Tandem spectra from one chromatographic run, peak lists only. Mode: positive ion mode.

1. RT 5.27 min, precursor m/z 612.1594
Masse 184.0700 Int. 11
Masse 207.0397 Int. 19
Masse 223.0635 Int. 17
Masse 248.9873 Int. 7
Masse 266.9961 Int. 7
Masse 281.0521 Int. 80
Masse 297.0826 Int. 49
Masse 299.0645 Int. 16
Masse 355.0699 Int. 100
Masse 371.1087 Int. 7
Masse 487.0818 Int. 17
Masse 595.1347 Int. 39
Masse 595.4993 Int. 8
Masse 612.1594 Int. 55

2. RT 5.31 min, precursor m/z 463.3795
Masse 177.0895 Int. 16
Masse 320.1403 Int. 5
Masse 341.0201 Int. 23
Masse 342.0156 Int. 27
Masse 380.1920 Int. 8
Masse 403.3373 Int. 6
Masse 403.3677 Int. 7
Masse 417.3867 Int. 6
Masse 427.3753 Int. 14
Masse 430.0840 Int. 10
Masse 445.3383 Int. 5
Masse 445.3659 Int. 41
Masse 446.1298 Int. 8
Masse 463.3789 Int. 100

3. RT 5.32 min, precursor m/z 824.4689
Masse 184.0718 Int. 4
Masse 455.1845 Int. 44
Masse 457.2000 Int. 12
Masse 546.5155 Int. 4
Masse 564.5344 Int. 2
Masse 625.5257 Int. 5
Masse 639.5508 Int. 3
Masse 641.5446 Int. 2
Masse 726.5845 Int. 10
Masse 737.4414 Int. 58
Masse 744.5827 Int. 4
Masse 806.5676 Int. 4
Masse 806.6385 Int. 2
Masse 824.4767 Int. 100

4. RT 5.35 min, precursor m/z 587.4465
Masse 149.0722 Int. 11
Masse 184.0874 Int. 2
Masse 261.1235 Int. 5
Masse 380.3511 Int. 27
Masse 457.3818 Int. 100
Masse 528.3558 Int. 2
Masse 569.4365 Int. 72
Masse 587.4437 Int. 30

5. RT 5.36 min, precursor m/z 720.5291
Masse 149.0211 Int. 8
Masse 184.0721 Int. 100
Masse 313.1511 Int. 25
Masse 330.1698 Int. 12
Masse 391.2810 Int. 17
Masse 500.4844 Int. 24
Masse 535.5094 Int. 33
Masse 579.4814 Int. 20
Masse 579.5377 Int. 16
Masse 605.5256 Int. 8
Masse 605.5477 Int. 50
Masse 605.5753 Int. 15
Masse 703.5533 Int. 11
Masse 703.5645 Int. 7

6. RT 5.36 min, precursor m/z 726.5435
Masse 306.2783 Int. 29
Masse 308.2955 Int. 26
Masse 337.2715 Int. 5
Masse 521.4550 Int. 9
Masse 542.4716 Int. 9
Masse 543.4409 Int. 37
Masse 666.4736 Int. 11
Masse 667.3833 Int. 5
Masse 667.4108 Int. 11
Masse 667.4336 Int. 20
Masse 667.4643 Int. 10
Masse 709.4489 Int. 12
Masse 724.1633 Int. 9
Masse 726.5494 Int. 100

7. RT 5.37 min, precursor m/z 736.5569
Masse 184.0731 Int. 22
Masse 311.2547 Int. 3
Masse 595.4628 Int. 52
Masse 678.5036 Int. 100

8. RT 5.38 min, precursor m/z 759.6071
Masse 184.0731 Int. 35
Masse 185.0785 Int. 2
Masse 618.5242 Int. 2
Masse 654.5311 Int. 5
Masse 672.5352 Int. 4
Masse 701.5566 Int. 100

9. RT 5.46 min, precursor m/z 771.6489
Masse 184.0732 Int. 11
Masse 262.2558 Int. 7
Masse 263.2568 Int. 9
Masse 264.2689 Int. 13
Masse 492.4723 Int. 23
Masse 573.5368 Int. 30
Masse 587.4715 Int. 7
Masse 591.5546 Int. 29
Masse 645.4793 Int. 19
Masse 654.5289 Int. 44
Masse 672.5387 Int. 23
Masse 711.5397 Int. 14
Masse 712.4648 Int. 13
Masse 753.6038 Int. 100

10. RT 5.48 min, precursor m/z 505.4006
Masse 59.0631 Int. 14
Masse 59.0702 Int. 2
Masse 149.0218 Int. 2
Masse 432.3484 Int. 8
Masse 432.3806 Int. 8
Masse 505.3946 Int. 100

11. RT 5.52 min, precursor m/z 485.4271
Masse 59.0624 Int. 27
Masse 59.0752 Int. 5
Masse 88.1126 Int. 14
Masse 411.2409 Int. 9
Masse 485.4267 Int. 100

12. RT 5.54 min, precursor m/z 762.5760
Masse 184.0717 Int. 21
Masse 335.2573 Int. 3
Masse 337.2717 Int. 2
Masse 577.5123 Int. 22
Masse 621.4867 Int. 70
Masse 704.5210 Int. 100
Masse 762.5733 Int. 62

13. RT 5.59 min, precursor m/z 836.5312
Masse 651.5353 Int. 39
Masse 695.5030 Int. 86
Masse 736.6090 Int. 2
Masse 738.6193 Int. 4
Masse 778.5375 Int. 5
Masse 836.5262 Int. 100

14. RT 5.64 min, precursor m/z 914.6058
Masse 633.2310 Int. 4
Masse 637.5531 Int. 85
Masse 652.5316 Int. 7
Masse 654.5404 Int. 20
Masse 727.5558 Int. 16
Masse 728.5560 Int. 11
Masse 729.5699 Int. 100
Masse 751.2960 Int. 10
Masse 827.6415 Int. 4
Masse 834.5627 Int. 4
Masse 856.5670 Int. 15
Masse 856.6504 Int. 4
Masse 869.3655 Int. 37
Masse 897.5847 Int. 42

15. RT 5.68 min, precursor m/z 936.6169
Masse 184.0723 Int. 6
Masse 546.5048 Int. 4
Masse 696.5037 Int. 6
Masse 789.4667 Int. 3
Masse 804.6161 Int. 3
Masse 804.6507 Int. 2
Masse 837.5043 Int. 3
Masse 878.5659 Int. 100
Masse 902.5809 Int. 3
Masse 936.6180 Int. 17

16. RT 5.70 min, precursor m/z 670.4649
Masse 105.0713 Int. 10
Masse 413.3247 Int. 6
Masse 533.3792 Int. 6
Masse 547.3652 Int. 4
Masse 635.4271 Int. 3
Masse 653.4371 Int. 100
Masse 670.4598 Int. 65

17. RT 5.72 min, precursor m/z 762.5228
Masse 184.0724 Int. 3
Masse 577.5173 Int. 100
Masse 621.4864 Int. 36
Masse 762.5192 Int. 63

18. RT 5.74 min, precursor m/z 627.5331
Masse 149.0742 Int. 3
Masse 203.1793 Int. 1
Masse 341.3044 Int. 14
Masse 349.3458 Int. 1
Masse 378.3713 Int. 2
Masse 403.3578 Int. 1
Masse 420.3831 Int. 9
Masse 497.4124 Int. 55
Masse 609.4633 Int. 28
Masse 627.5304 Int. 100

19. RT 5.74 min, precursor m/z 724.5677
Masse 149.0031 Int. 3
Masse 184.0779 Int. 3
Masse 185.0749 Int. 3
Masse 262.2543 Int. 27
Masse 264.2706 Int. 16
Masse 526.5004 Int. 14
Masse 544.5079 Int. 46
Masse 562.5243 Int. 10
Masse 576.5121 Int. 3
Masse 597.4801 Int. 3
Masse 598.4902 Int. 6
Masse 609.5150 Int. 6
Masse 706.5523 Int. 92
Masse 724.5599 Int. 100

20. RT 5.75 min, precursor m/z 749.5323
Masse 184.0759 Int. 23
Masse 185.0721 Int. 7
Masse 308.2900 Int. 4
Masse 339.2924 Int. 3
Masse 564.5058 Int. 6
Masse 577.5164 Int. 100
Masse 731.5536 Int. 3
Masse 732.4988 Int. 16
Masse 732.5580 Int. 3
Masse 749.5419 Int. 93

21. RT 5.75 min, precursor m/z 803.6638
Masse 184.0733 Int. 23
Masse 413.2638 Int. 10
Masse 603.5293 Int. 3
Masse 604.5162 Int. 1
Masse 604.5363 Int. 3
Masse 604.5568 Int. 1
Masse 620.4628 Int. 3
Masse 623.6251 Int. 2
Masse 641.6112 Int. 1
Masse 641.6403 Int. 1
Masse 744.4626 Int. 3
Masse 745.5808 Int. 2
Masse 801.0912 Int. 1
Masse 803.6562 Int. 100

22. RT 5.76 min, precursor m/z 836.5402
Masse 651.5308 Int. 100
Masse 695.4975 Int. 15
Masse 836.5350 Int. 64

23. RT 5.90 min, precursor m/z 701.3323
Masse 184.0726 Int. 58
Masse 252.2695 Int. 4
Masse 264.2671 Int. 25
Masse 265.2725 Int. 17
Masse 283.2837 Int. 6
Masse 502.5118 Int. 4
Masse 503.5014 Int. 8
Masse 505.5044 Int. 4
Masse 520.5120 Int. 7
Masse 521.5142 Int. 34
Masse 539.5280 Int. 4
Masse 603.5369 Int. 4
Masse 682.5654 Int. 8
Masse 683.5602 Int. 100

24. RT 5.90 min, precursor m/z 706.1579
Masse 124.9997 Int. 3
Masse 184.0734 Int. 100
Masse 185.0761 Int. 14
Masse 186.0777 Int. 9
Masse 704.2841 Int. 3

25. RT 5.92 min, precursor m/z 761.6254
Masse 184.0730 Int. 64
Masse 185.0755 Int. 7
Masse 576.5101 Int. 2
Masse 604.5393 Int. 3
Masse 620.5314 Int. 5
Masse 703.5718 Int. 100

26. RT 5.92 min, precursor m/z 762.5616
Masse 184.0726 Int. 21
Masse 185.0759 Int. 4
Masse 577.5168 Int. 100
Masse 603.5345 Int. 5
Masse 621.4865 Int. 33
Masse 621.5414 Int. 7
Masse 703.5737 Int. 4
Masse 704.5757 Int. 50

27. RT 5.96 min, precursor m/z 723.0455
Masse 335.2566 Int. 6
Masse 337.2731 Int. 14
Masse 338.2745 Int. 6
Masse 339.2874 Int. 5
Masse 386.2452 Int. 7
Masse 387.2499 Int. 3
Masse 502.4916 Int. 3
Masse 520.5072 Int. 5
Masse 581.4868 Int. 21
Masse 582.4949 Int. 25
Masse 625.5143 Int. 16
Masse 693.5001 Int. 6
Masse 721.2408 Int. 3
Masse 723.0411 Int. 100

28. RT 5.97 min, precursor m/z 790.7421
Masse 184.0721 Int. 3
Masse 369.3495 Int. 28
Masse 404.3875 Int. 10
Masse 603.5303 Int. 14
Masse 604.5347 Int. 17
Masse 605.5389 Int. 100
Masse 649.5110 Int. 10

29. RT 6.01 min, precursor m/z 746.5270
Masse 184.0720 Int. 9
Masse 185.0749 Int. 2
Masse 310.2731 Int. 6
Masse 311.2565 Int. 3
Masse 339.2881 Int. 34
Masse 362.2444 Int. 11
Masse 385.2714 Int. 26
Masse 408.2497 Int. 2
Masse 508.2788 Int. 2
Masse 549.4722 Int. 2
Masse 561.5197 Int. 2
Masse 605.4914 Int. 11
Masse 728.5056 Int. 2
Masse 746.5231 Int. 100

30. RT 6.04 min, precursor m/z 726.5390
Masse 262.2522 Int. 8
Masse 264.2676 Int. 2
Masse 299.2597 Int. 2
Masse 339.2888 Int. 6
Masse 388.2589 Int. 9
Masse 528.5173 Int. 4
Masse 546.5184 Int. 17
Masse 564.5299 Int. 4
Masse 585.4827 Int. 25
Masse 600.4981 Int. 3
Masse 667.4828 Int. 2
Masse 708.5752 Int. 30
Masse 722.5502 Int. 2
Masse 726.5341 Int. 100

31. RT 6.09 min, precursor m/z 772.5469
Masse 184.0719 Int. 3
Masse 265.2520 Int. 1
Masse 336.2891 Int. 8
Masse 339.2890 Int. 41
Masse 385.2724 Int. 13
Masse 388.2602 Int. 6
Masse 434.2618 Int. 4
Masse 506.2848 Int. 1
Masse 508.2915 Int. 1
Masse 587.5417 Int. 4
Masse 629.5421 Int. 2
Masse 631.5031 Int. 4
Masse 754.5237 Int. 1
Masse 772.5424 Int. 100

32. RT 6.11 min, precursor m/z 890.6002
Masse 613.5543 Int. 74
Masse 630.5507 Int. 3
Masse 705.5800 Int. 100
Masse 790.6533 Int. 2
Masse 792.6577 Int. 7
Masse 807.5821 Int. 3
Masse 832.5760 Int. 9
Masse 873.5792 Int. 29
Masse 890.5878 Int. 96

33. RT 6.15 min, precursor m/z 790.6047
Masse 184.0729 Int. 17
Masse 369.3508 Int. 2
Masse 605.5447 Int. 22
Masse 649.5165 Int. 21
Masse 732.5510 Int. 100

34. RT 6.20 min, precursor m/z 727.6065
Masse 262.2526 Int. 21
Masse 263.2557 Int. 17
Masse 264.2675 Int. 3
Masse 265.2706 Int. 2
Masse 280.2636 Int. 2
Masse 528.5181 Int. 2
Masse 529.5178 Int. 12
Masse 531.5303 Int. 2
Masse 546.5247 Int. 7
Masse 547.5269 Int. 39
Masse 565.5361 Int. 5
Masse 709.5791 Int. 100

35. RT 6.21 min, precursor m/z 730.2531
Masse 184.0733 Int. 100
Masse 185.0767 Int. 11
Masse 264.2687 Int. 2
Masse 308.2951 Int. 24
Masse 310.3114 Int. 15
Masse 532.5079 Int. 5
Masse 550.5182 Int. 5
Masse 589.5104 Int. 7
Masse 604.5321 Int. 3
Masse 712.5735 Int. 22

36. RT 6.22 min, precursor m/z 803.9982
Masse 184.0733 Int. 100
Masse 587.5231 Int. 14
Masse 587.5430 Int. 33
Masse 588.5363 Int. 17
Masse 605.5350 Int. 29
Masse 605.5904 Int. 17
Masse 618.5528 Int. 55
Masse 619.5576 Int. 19
Masse 621.4698 Int. 26
Masse 621.4917 Int. 26
Masse 745.4664 Int. 34
Masse 758.5659 Int. 25
Masse 782.5621 Int. 23
Masse 786.5679 Int. 27

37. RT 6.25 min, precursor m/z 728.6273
Masse 262.2526 Int. 17
Masse 263.2562 Int. 18
Masse 264.2601 Int. 7
Masse 529.5132 Int. 4
Masse 530.5214 Int. 10
Masse 546.5211 Int. 6
Masse 547.5246 Int. 12
Masse 548.5307 Int. 33
Masse 566.5453 Int. 6
Masse 587.4999 Int. 18
Masse 710.5813 Int. 100

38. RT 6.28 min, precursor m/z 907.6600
Masse 184.0734 Int. 21
Masse 630.5533 Int. 22
Masse 630.6157 Int. 44
Masse 647.6221 Int. 31
Masse 648.6164 Int. 29
Masse 665.6154 Int. 22
Masse 665.6386 Int. 22
Masse 792.6588 Int. 100
Masse 806.5703 Int. 91
Masse 808.6381 Int. 26
Masse 810.6650 Int. 62
Masse 849.6107 Int. 30
Masse 890.6301 Int. 100
Masse 907.6526 Int. 32

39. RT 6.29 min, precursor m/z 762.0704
Masse 124.9992 Int. 4
Masse 184.0739 Int. 100
Masse 185.0760 Int. 23
Masse 186.0780 Int. 16
Masse 187.0805 Int. 3
Masse 339.2938 Int. 3
Masse 386.2816 Int. 3
Masse 577.5283 Int. 10
Masse 605.5472 Int. 4
Masse 621.5355 Int. 7
Masse 758.5591 Int. 9
Masse 759.1550 Int. 3
Masse 760.1910 Int. 3

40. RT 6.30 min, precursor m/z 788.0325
Masse 184.0738 Int. 6
Masse 339.2914 Int. 2
Masse 603.5347 Int. 100

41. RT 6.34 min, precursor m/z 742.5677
Masse 184.0731 Int. 3
Masse 313.2739 Int. 3
Masse 314.2771 Int. 3
Masse 341.3058 Int. 3
Masse 599.5011 Int. 6
Masse 600.5060 Int. 9
Masse 601.5127 Int. 100
Masse 627.5333 Int. 21
Masse 725.5040 Int. 5

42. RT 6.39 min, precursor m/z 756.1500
Masse 184.0740 Int. 72
Masse 185.0741 Int. 4
Masse 262.2524 Int. 10
Masse 546.5270 Int. 3
Masse 558.5223 Int. 26
Masse 560.5396 Int. 3
Masse 576.5374 Int. 32
Masse 601.5104 Int. 4
Masse 721.4595 Int. 4
Masse 732.5424 Int. 13
Masse 738.5870 Int. 100
Masse 753.5868 Int. 3
Masse 754.1541 Int. 6
Masse 754.5463 Int. 7

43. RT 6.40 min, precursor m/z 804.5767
Masse 184.0736 Int. 7
Masse 576.5050 Int. 2
Masse 605.5480 Int. 40
Masse 619.5563 Int. 2
Masse 621.4843 Int. 5
Masse 649.5089 Int. 1
Masse 689.6446 Int. 2
Masse 717.5353 Int. 2
Masse 745.4728 Int. 4
Masse 746.5663 Int. 10
Masse 782.5565 Int. 1
Masse 804.5657 Int. 100

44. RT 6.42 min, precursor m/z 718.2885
Masse 184.0729 Int. 31
Masse 575.5018 Int. 10
Masse 576.5045 Int. 28
Masse 577.5081 Int. 100
Masse 603.5319 Int. 37
Masse 701.5062 Int. 2

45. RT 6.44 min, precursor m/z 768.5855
Masse 339.2890 Int. 5
Masse 340.2932 Int. 6
Masse 341.2949 Int. 4
Masse 625.5179 Int. 11
Masse 626.5208 Int. 17
Masse 627.5228 Int. 100

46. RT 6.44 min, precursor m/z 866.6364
Masse 184.0732 Int. 11
Masse 622.6177 Int. 2
Masse 624.6221 Int. 2
Masse 626.5156 Int. 2
Masse 681.5786 Int. 86
Masse 725.5472 Int. 25
Masse 767.5367 Int. 3
Masse 786.6614 Int. 2
Masse 808.5812 Int. 100

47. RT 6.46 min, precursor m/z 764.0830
Masse 184.0734 Int. 18
Masse 566.5468 Int. 4
Masse 579.5347 Int. 3
Masse 584.5612 Int. 2
Masse 585.5625 Int. 3
Masse 606.5483 Int. 3
Masse 623.4990 Int. 100
Masse 706.5338 Int. 5
Masse 721.4605 Int. 8
Masse 728.6011 Int. 5
Masse 746.5817 Int. 3
Masse 746.6099 Int. 7
Masse 747.5662 Int. 5
Masse 747.6230 Int. 4

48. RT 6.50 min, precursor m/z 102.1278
Masse 58.0696 Int. 2
Masse 60.0480 Int. 55
Masse 60.0846 Int. 30
Masse 102.1299 Int. 100

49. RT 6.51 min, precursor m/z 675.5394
Masse 285.2422 Int. 100
Masse 286.2458 Int. 88
Masse 293.3026 Int. 4
Masse 311.2579 Int. 29
Masse 312.2616 Int. 27
Masse 364.2604 Int. 15
Masse 365.2650 Int. 14
Masse 390.2765 Int. 55
Masse 391.2801 Int. 63
Masse 408.2501 Int. 6
Masse 409.2527 Int. 6
Masse 533.4908 Int. 6
Masse 534.4949 Int. 70
Masse 657.5029 Int. 10

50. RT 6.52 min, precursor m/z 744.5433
Masse 184.0727 Int. 2
Masse 252.2677 Int. 6
Masse 264.2682 Int. 27
Masse 282.2791 Int. 4
Masse 300.2886 Int. 3
Masse 534.5230 Int. 12
Masse 546.5229 Int. 53
Masse 548.5389 Int. 8
Masse 564.5333 Int. 62
Masse 582.5433 Int. 7
Masse 601.5161 Int. 4
Masse 602.5203 Int. 7
Masse 603.5239 Int. 45
Masse 726.5842 Int. 100

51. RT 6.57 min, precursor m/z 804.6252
Masse 184.0723 Int. 16
Masse 605.5510 Int. 30
Masse 619.5645 Int. 100
Masse 624.5735 Int. 2
Masse 663.5359 Int. 7
Masse 689.6458 Int. 3
Masse 746.5690 Int. 78

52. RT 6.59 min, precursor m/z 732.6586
Masse 86.0982 Int. 3
Masse 125.0002 Int. 8
Masse 184.0731 Int. 100
Masse 185.0757 Int. 38
Masse 591.5253 Int. 4
Masse 714.5971 Int. 12
Masse 730.2652 Int. 7

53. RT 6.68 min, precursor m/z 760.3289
Masse 86.0982 Int. 5
Masse 125.0000 Int. 12
Masse 166.0627 Int. 3
Masse 184.0725 Int. 100
Masse 184.8580 Int. 11
Masse 184.9643 Int. 6
Masse 185.0650 Int. 8
Masse 185.1679 Int. 7
Masse 478.3261 Int. 3
Masse 496.3383 Int. 9
Masse 504.3426 Int. 5
Masse 522.3535 Int. 2
Masse 577.5170 Int. 4
Masse 758.1573 Int. 28

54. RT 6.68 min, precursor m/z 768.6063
Masse 184.0730 Int. 27
Masse 627.5330 Int. 34
Masse 760.5833 Int. 100

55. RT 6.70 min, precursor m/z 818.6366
Masse 184.0726 Int. 25
Masse 633.5675 Int. 2
Masse 677.5533 Int. 23
Masse 760.5820 Int. 100

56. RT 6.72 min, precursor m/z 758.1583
Masse 184.0732 Int. 100
Masse 185.0752 Int. 4
Masse 339.2881 Int. 4
Masse 480.3094 Int. 3
Masse 726.5353 Int. 4

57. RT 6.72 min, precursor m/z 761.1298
Masse 86.0982 Int. 3
Masse 125.0001 Int. 7
Masse 184.0729 Int. 100
Masse 185.0751 Int. 5
Masse 758.1517 Int. 4

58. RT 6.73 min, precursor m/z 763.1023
Masse 86.0976 Int. 2
Masse 125.0001 Int. 4
Masse 184.0735 Int. 100
Masse 185.0761 Int. 31
Masse 186.0776 Int. 13
Masse 760.1560 Int. 3

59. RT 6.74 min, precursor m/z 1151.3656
Masse 184.0731 Int. 8
Masse 723.4847 Int. 8
Masse 760.5843 Int. 83
Masse 761.5652 Int. 5
Masse 761.5933 Int. 10
Masse 782.5652 Int. 100
Masse 783.5712 Int. 17
Masse 1151.3584 Int. 42

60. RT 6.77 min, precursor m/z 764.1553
Masse 124.9997 Int. 4
Masse 184.0731 Int. 100
Masse 185.0764 Int. 41
Masse 186.0775 Int. 34
Masse 187.0805 Int. 6
Masse 623.5001 Int. 2
Masse 750.5398 Int. 3
Masse 760.5817 Int. 5
Masse 761.1552 Int. 3
Masse 761.5860 Int. 3

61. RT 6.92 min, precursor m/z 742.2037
Masse 184.0719 Int. 6
Masse 264.2658 Int. 16
Masse 278.2831 Int. 13
Masse 341.3057 Int. 5
Masse 421.2697 Int. 4
Masse 544.5411 Int. 16
Masse 562.5507 Int. 51
Masse 580.5634 Int. 8
Masse 601.5206 Int. 17
Masse 603.5142 Int. 3
Masse 627.5366 Int. 24
Masse 724.6080 Int. 100
Masse 725.5082 Int. 14
Masse 725.5434 Int. 3

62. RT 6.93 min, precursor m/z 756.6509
Masse 184.0737 Int. 100
Masse 262.2515 Int. 13
Masse 263.2570 Int. 14
Masse 264.2644 Int. 8
Masse 557.5428 Int. 3
Masse 558.5515 Int. 11
Masse 574.5522 Int. 4
Masse 575.5592 Int. 11
Masse 576.5614 Int. 51
Masse 594.5809 Int. 28
Masse 603.5297 Int. 4
Masse 604.5352 Int. 10
Masse 615.5380 Int. 25
Masse 738.6126 Int. 90

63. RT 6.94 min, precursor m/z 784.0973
Masse 125.0018 Int. 3
Masse 184.0741 Int. 100
Masse 262.2547 Int. 8
Masse 586.5564 Int. 15
Masse 588.5703 Int. 4
Masse 599.5145 Int. 4
Masse 600.4932 Int. 4
Masse 604.5654 Int. 17
Masse 622.5769 Int. 6
Masse 724.4888 Int. 7
Masse 724.5135 Int. 5
Masse 760.5720 Int. 6
Masse 765.6405 Int. 8
Masse 766.6175 Int. 60

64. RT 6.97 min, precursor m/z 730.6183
Masse 266.2841 Int. 3
Masse 284.2938 Int. 10
Masse 302.3046 Int. 3
Masse 339.2875 Int. 2
Masse 340.2916 Int. 3
Masse 532.5411 Int. 4
Masse 550.5530 Int. 73
Masse 568.5635 Int. 100
Masse 589.5391 Int. 4
Masse 712.5987 Int. 2
Masse 730.6118 Int. 54

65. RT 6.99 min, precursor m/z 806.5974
Masse 184.0729 Int. 7
Masse 262.2525 Int. 23
Masse 264.2675 Int. 2
Masse 280.2628 Int. 2
Masse 608.5746 Int. 14
Masse 610.5899 Int. 2
Masse 626.5844 Int. 44
Masse 644.5965 Int. 6
Masse 788.6374 Int. 100

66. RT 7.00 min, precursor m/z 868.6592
Masse 184.0732 Int. 12
Masse 628.5323 Int. 2
Masse 683.5910 Int. 61
Masse 769.5613 Int. 2
Masse 810.5968 Int. 100

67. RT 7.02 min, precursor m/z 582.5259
Masse 285.2429 Int. 18
Masse 311.2578 Int. 19
Masse 313.2711 Int. 2
Masse 337.2731 Int. 19
Masse 547.4703 Int. 100
Masse 565.4832 Int. 7

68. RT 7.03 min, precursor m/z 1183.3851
Masse 289.1500 Int. 10
Masse 937.1071 Int. 10
Masse 993.6478 Int. 10
Masse 1050.1926 Int. 10
Masse 1087.3375 Int. 10
Masse 1087.6691 Int. 11
Masse 1120.3600 Int. 39
Masse 1120.6934 Int. 50
Masse 1123.7214 Int. 9
Masse 1173.2596 Int. 11
Masse 1173.7628 Int. 10
Masse 1177.7101 Int. 10
Masse 1178.0481 Int. 11
Masse 1183.3824 Int. 100

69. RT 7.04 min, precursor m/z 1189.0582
Masse 289.1508 Int. 7
Masse 937.1031 Int. 8
Masse 993.6513 Int. 7
Masse 1050.1951 Int. 7
Masse 1087.6680 Int. 8
Masse 1120.3553 Int. 28
Masse 1120.6921 Int. 33
Masse 1173.2579 Int. 8
Masse 1173.7607 Int. 7
Masse 1177.7078 Int. 8
Masse 1178.0402 Int. 10
Masse 1183.3813 Int. 77
Masse 1183.7152 Int. 100
Masse 1189.0559 Int. 8

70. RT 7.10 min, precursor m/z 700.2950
Masse 309.2523 Int. 22
Masse 311.2542 Int. 100
Masse 313.2621 Int. 13
Masse 313.2740 Int. 15
Masse 313.2888 Int. 23
Masse 337.2766 Int. 38
Masse 339.2844 Int. 49
Masse 364.2783 Int. 14
Masse 388.2557 Int. 23
Masse 390.2798 Int. 63
Masse 392.2892 Int. 17
Masse 436.2907 Int. 22
Masse 559.5009 Int. 97
Masse 682.5236 Int. 28

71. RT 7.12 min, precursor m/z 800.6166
Masse 184.0732 Int. 12
Masse 264.2707 Int. 2
Masse 265.2718 Int. 2
Masse 339.2894 Int. 20
Masse 601.5692 Int. 2
Masse 602.5822 Int. 8
Masse 603.5350 Int. 24
Masse 619.5826 Int. 3
Masse 620.5902 Int. 13
Masse 621.5428 Int. 9
Masse 638.6042 Int. 9
Masse 740.4862 Int. 30
Masse 782.6368 Int. 31
Masse 800.6216 Int. 100

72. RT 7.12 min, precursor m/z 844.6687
Masse 184.0734 Int. 4
Masse 659.5947 Int. 100
Masse 786.5997 Int. 19

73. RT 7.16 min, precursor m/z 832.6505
Masse 184.0729 Int. 16
Masse 264.2669 Int. 2
Masse 634.5847 Int. 3
Masse 647.5928 Int. 32
Masse 652.5968 Int. 5
Masse 774.5986 Int. 100
Masse 814.6505 Int. 13

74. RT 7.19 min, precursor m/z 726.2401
Masse 120.9649 Int. 4
Masse 335.2555 Int. 14
Masse 337.2676 Int. 15
Masse 337.2852 Int. 9
Masse 339.2912 Int. 100
Masse 339.3295 Int. 4
Masse 388.2603 Int. 53
Masse 388.2879 Int. 4
Masse 390.2770 Int. 20
Masse 392.2916 Int. 15
Masse 563.5274 Int. 19
Masse 585.5154 Int. 47
Masse 682.5048 Int. 7
Masse 683.4939 Int. 26

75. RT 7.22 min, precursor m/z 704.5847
Masse 311.2591 Int. 5
Masse 312.2627 Int. 7
Masse 313.2700 Int. 9
Masse 314.2778 Int. 7
Masse 339.2890 Int. 20
Masse 340.2930 Int. 33
Masse 341.2965 Int. 23
Masse 364.2618 Int. 10
Masse 365.2641 Int. 15
Masse 366.2674 Int. 9
Masse 391.2818 Int. 4
Masse 392.2880 Int. 5
Masse 393.2979 Int. 4
Masse 563.5375 Int. 100

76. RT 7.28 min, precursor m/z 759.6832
Masse 125.0002 Int. 3
Masse 184.0735 Int. 100
Masse 265.2720 Int. 2
Masse 579.5798 Int. 4
Masse 741.6296 Int. 21
Masse 757.2145 Int. 3

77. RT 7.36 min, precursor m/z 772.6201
Masse 184.0734 Int. 20
Masse 592.5715 Int. 1
Masse 631.5618 Int. 18
Masse 754.6188 Int. 1
Masse 772.6147 Int. 100

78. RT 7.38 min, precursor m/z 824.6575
Masse 184.0717 Int. 2
Masse 262.2528 Int. 7
Masse 264.2692 Int. 6
Masse 614.5854 Int. 5
Masse 626.5806 Int. 34
Masse 628.6031 Int. 4
Masse 644.5916 Int. 43
Masse 662.6030 Int. 5
Masse 683.5834 Int. 12
Masse 806.6452 Int. 100
Masse 824.6494 Int. 65

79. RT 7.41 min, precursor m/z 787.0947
Masse 124.9995 Int. 3
Masse 184.0729 Int. 100
Masse 185.0759 Int. 7
Masse 250.2538 Int. 2
Masse 264.2678 Int. 15
Masse 576.5671 Int. 4
Masse 588.5684 Int. 22
Masse 589.5724 Int. 8
Masse 590.5878 Int. 3
Masse 606.5806 Int. 26
Masse 607.5840 Int. 9
Masse 624.5891 Int. 4
Masse 768.6307 Int. 68
Masse 769.6364 Int. 37

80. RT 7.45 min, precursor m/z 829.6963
Masse 184.0741 Int. 25
Masse 605.5504 Int. 100
Masse 614.5886 Int. 18
Masse 631.6359 Int. 13
Masse 632.5991 Int. 18
Masse 648.6229 Int. 13
Masse 649.6243 Int. 52
Masse 666.6258 Int. 22
Masse 667.6365 Int. 88
Masse 728.5530 Int. 14
Masse 769.4779 Int. 15
Masse 794.6472 Int. 76
Masse 811.6556 Int. 15
Masse 812.6690 Int. 51

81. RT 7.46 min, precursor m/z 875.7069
Masse 184.0724 Int. 12
Masse 688.6318 Int. 4
Masse 689.6284 Int. 3
Masse 690.6348 Int. 16
Masse 788.6125 Int. 100
Masse 875.7112 Int. 6

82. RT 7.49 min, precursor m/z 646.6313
Masse 250.2523 Int. 2
Masse 252.2693 Int. 2
Masse 262.2526 Int. 25
Masse 264.2681 Int. 26
Masse 280.2629 Int. 3
Masse 282.2784 Int. 4
Masse 598.5872 Int. 2
Masse 610.5898 Int. 11
Masse 628.5995 Int. 100

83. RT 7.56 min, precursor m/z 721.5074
Masse 59.0625 Int. 5
Masse 184.0732 Int. 9
Masse 185.0769 Int. 2
Masse 580.5439 Int. 3
Masse 605.5577 Int. 1
Masse 606.5520 Int. 15
Masse 719.2213 Int. 2
Masse 721.5073 Int. 100

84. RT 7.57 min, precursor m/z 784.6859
Masse 184.0724 Int. 4
Masse 264.2677 Int. 10
Masse 282.2792 Int. 3
Masse 586.5862 Int. 5
Masse 603.5857 Int. 3
Masse 604.5994 Int. 81
Masse 622.6105 Int. 100
Masse 766.6516 Int. 34

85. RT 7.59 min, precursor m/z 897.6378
Masse 184.0723 Int. 6
Masse 425.3967 Int. 6
Masse 630.6158 Int. 5
Masse 648.6226 Int. 5
Masse 711.5949 Int. 4
Masse 711.6265 Int. 7
Masse 712.6293 Int. 99
Masse 780.6622 Int. 4
Masse 792.6476 Int. 4
Masse 810.6825 Int. 7
Masse 814.6314 Int. 13
Masse 838.6312 Int. 3
Masse 839.6325 Int. 68
Masse 897.6415 Int. 100

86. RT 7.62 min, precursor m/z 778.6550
Masse 184.0741 Int. 2
Masse 250.2544 Int. 2
Masse 262.2531 Int. 2
Masse 264.2688 Int. 8
Masse 387.2873 Int. 13
Masse 389.3054 Int. 1
Masse 392.2924 Int. 6
Masse 581.5385 Int. 1
Masse 586.5917 Int. 1
Masse 598.5901 Int. 6
Masse 600.6077 Int. 2
Masse 616.6021 Int. 3
Masse 637.5536 Int. 5
Masse 778.6489 Int. 100

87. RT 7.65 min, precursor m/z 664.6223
Masse 252.2683 Int. 7
Masse 264.2673 Int. 38
Masse 282.2769 Int. 4
Masse 440.2078 Int. 3
Masse 495.2614 Int. 7
Masse 496.2668 Int. 12
Masse 551.3291 Int. 3
Masse 552.3320 Int. 14
Masse 607.3846 Int. 3
Masse 608.3911 Int. 15
Masse 616.5988 Int. 10
Masse 628.6006 Int. 33
Masse 646.6077 Int. 100
Masse 664.6158 Int. 22

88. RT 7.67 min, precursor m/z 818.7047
Masse 264.2682 Int. 6
Masse 265.2713 Int. 4
Masse 591.5865 Int. 4
Masse 602.5844 Int. 4
Masse 603.5876 Int. 23
Masse 605.6021 Int. 3
Masse 620.5955 Int. 5
Masse 621.5985 Int. 29
Masse 633.5797 Int. 3
Masse 639.6114 Int. 4
Masse 731.5718 Int. 10
Masse 760.5800 Int. 6
Masse 783.6493 Int. 100
Masse 801.6596 Int. 61

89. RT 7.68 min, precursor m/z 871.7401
Masse 184.0726 Int. 23
Masse 264.2657 Int. 3
Masse 628.6076 Int. 3
Masse 646.6139 Int. 7
Masse 686.6008 Int. 8
Masse 686.6306 Int. 6
Masse 766.6501 Int. 5
Masse 784.6653 Int. 2
Masse 788.6172 Int. 14
Masse 792.6573 Int. 3
Masse 808.6614 Int. 15
Masse 813.6786 Int. 100
Masse 854.6791 Int. 2

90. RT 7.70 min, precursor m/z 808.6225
Masse 252.2688 Int. 6
Masse 264.2682 Int. 47
Masse 282.2811 Int. 5
Masse 382.3652 Int. 2
Masse 600.6071 Int. 2
Masse 616.5992 Int. 17
Masse 628.6005 Int. 100
Masse 630.6171 Int. 18
Masse 646.6105 Int. 35
Masse 667.5984 Int. 2
Masse 790.6520 Int. 5

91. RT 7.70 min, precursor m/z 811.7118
Masse 184.0728 Int. 8
Masse 264.2677 Int. 16
Masse 265.2711 Int. 10
Masse 613.6084 Int. 13
Masse 615.6241 Int. 2
Masse 630.6147 Int. 8
Masse 631.6185 Int. 44
Masse 649.6274 Int. 11
Masse 793.6696 Int. 100

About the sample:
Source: Mus musculus
Health: control
Genotype: db/m
Material: sciatic nerve
Enos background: +/+
Data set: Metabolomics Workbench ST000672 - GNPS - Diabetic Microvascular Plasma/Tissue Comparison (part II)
